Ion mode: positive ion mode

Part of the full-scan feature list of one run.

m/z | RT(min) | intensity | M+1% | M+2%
401.099 | 3.33 | 6.7e1 | - | -
131.071 | 3.33 | 6.6e1 | - | -
259.122 | 3.33 | 5.7e1 | - | -
500.160 | 3.33 | 5.5e1 | - | -
189.049 | 3.33 | 5.2e1 | - | -
351.098 | 3.33 | 5.0e1 | - | -
487.006 | 3.33 | 4.1e1 | - | -
501.984 | 3.33 | 4.0e1 | - | -
898.105 | 3.33 | 3.7e1 | - | -
184.115 | 3.34 | 1.4e2 | - | -
203.131 | 3.34 | 1.0e2 | - | -
908.248 | 3.34 | 8.8e1 | - | -
996.071 | 3.34 | 8.1e1 | - | -
550.022 | 3.34 | 6.1e1 | - | -
1041.117 | 3.34 | 5.5e1 | - | -
204.124 | 3.34 | 5.3e1 | - | -
1013.103 | 3.34 | 3.9e1 | - | -
518.070 | 3.34 | 3.6e1 | - | -
436.140 | 3.34 | 3.4e1 | - | -
239.047 | 3.35 | 6.4e1 | - | -
367.089 | 3.35 | 5.0e1 | - | -
306.026 | 3.35 | 3.5e1 | - | -
970.045 | 3.35 | 3.4e1 | - | -
354.000 | 3.41 | 6.3e1 | - | -
225.075 | 3.42 | 8.0e1 | 14 | -
440.031 | 3.42 | 7.2e1 | - | -
111.981 | 3.43 | 3.5e1 | - | -
369.111 | 3.47 | 7.6e1 | - | -
310.143 | 3.49 | 6.1e1 | - | -
457.105 | 3.50 | 3.9e1 | - | -
154.992 | 3.50 | 3.8e1 | - | -
102.014 | 3.51 | 4.7e1 | - | -
327.202 | 3.59 | 3.7e1 | - | -
539.119 | 3.60 | 6.4e1 | - | -
186.958 | 3.61 | 7.3e1 | - | -
128.952 | 3.64 | 8.0e1 | - | -
369.113 | 3.67 | 1.0e2 | - | -
125.024 | 3.68 | 5.4e1 | - | -
102.013 | 3.69 | 4.6e1 | - | -
356.116 | 3.71 | 9.8e1 | - | -
489.989 | 3.72 | 6.2e1 | 26 | -
372.106 | 3.72 | 4.9e1 | - | -
207.069 | 3.72 | 3.4e1 | - | -
440.141 | 3.73 | 1.2e2 | - | -
477.982 | 3.73 | 1.1e2 | - | -
422.130 | 3.73 | 6.6e1 | - | -
210.063 | 3.73 | 5.0e1 | - | -
176.057 | 3.73 | 4.7e1 | - | -
344.111 | 3.74 | 1.1e2 | - | -
368.073 | 3.74 | 5.4e1 | - | -
369.109 | 3.75 | 8.1e1 | - | -
102.016 | 3.75 | 4.0e1 | - | -
398.177 | 3.81 | 1.1e2 | - | -
827.147 | 3.81 | 1.4e2 | - | -
487.044 | 3.81 | 1.2e2 | - | -
409.106 | 3.81 | 1.2e2 | 17 | -
233.085 | 3.81 | 1.0e2 | - | -
674.119 | 3.81 | 5.4e1 | - | -
373.114 | 3.81 | 4.6e1 | - | -
209.067 | 3.81 | 4.5e1 | - | -
811.183 | 3.81 | 4.4e1 | - | -
387.122 | 3.82 | 1.3e2 | - | -
425.076 | 3.82 | 1.3e2 | - | -
790.252 | 3.82 | 1.1e2 | - | -
607.126 | 3.82 | 9.3e1 | - | -
328.028 | 3.82 | 6.4e1 | - | -
388.246 | 3.82 | 4.1e1 | - | -
919.092 | 3.84 | 1.2e2 | - | -
383.115 | 3.85 | 6.8e1 | - | -
534.993 | 3.85 | 6.2e1 | - | -
479.067 | 3.85 | 4.3e1 | - | -
452.024 | 3.86 | 9.8e1 | - | -
423.075 | 3.86 | 8.7e1 | - | -
319.139 | 3.86 | 6.8e1 | - | -
269.060 | 3.86 | 5.3e1 | - | -
177.076 | 3.86 | 5.1e1 | - | -
531.985 | 3.86 | 4.7e1 | - | -
469.145 | 3.86 | 3.5e1 | - | -
403.112 | 3.86 | 4.2e1 | - | -
130.009 | 3.94 | 5.8e1 | - | -
208.072 | 3.96 | 5.2e1 | - | -
440.034 | 3.97 | 1.1e2 | - | -
425.080 | 3.97 | 1.0e2 | - | -
612.148 | 3.97 | 7.7e1 | - | -
409.103 | 3.97 | 7.0e1 | - | -
411.083 | 3.97 | 6.6e1 | - | -
338.007 | 3.97 | 5.3e1 | - | -
224.069 | 3.97 | 4.3e1 | - | -
538.182 | 3.99 | 8.7e1 | - | -
530.204 | 3.99 | 4.5e1 | - | -
387.193 | 4.00 | 7.3e1 | - | -
425.150 | 4.00 | 6.7e1 | - | -
418.236 | 4.01 | 5.6e1 | - | -
225.147 | 4.01 | 5.4e1 | - | -
189.128 | 4.01 | 4.8e1 | - | -
154.993 | 4.07 | 3.8e1 | - | -
757.197 | 4.08 | 7.2e1 | 23 | -
186.957 | 4.09 | 7.1e1 | - | -
154.988 | 4.12 | 3.8e1 | - | -
207.065 | 4.14 | 6.3e1 | - | -
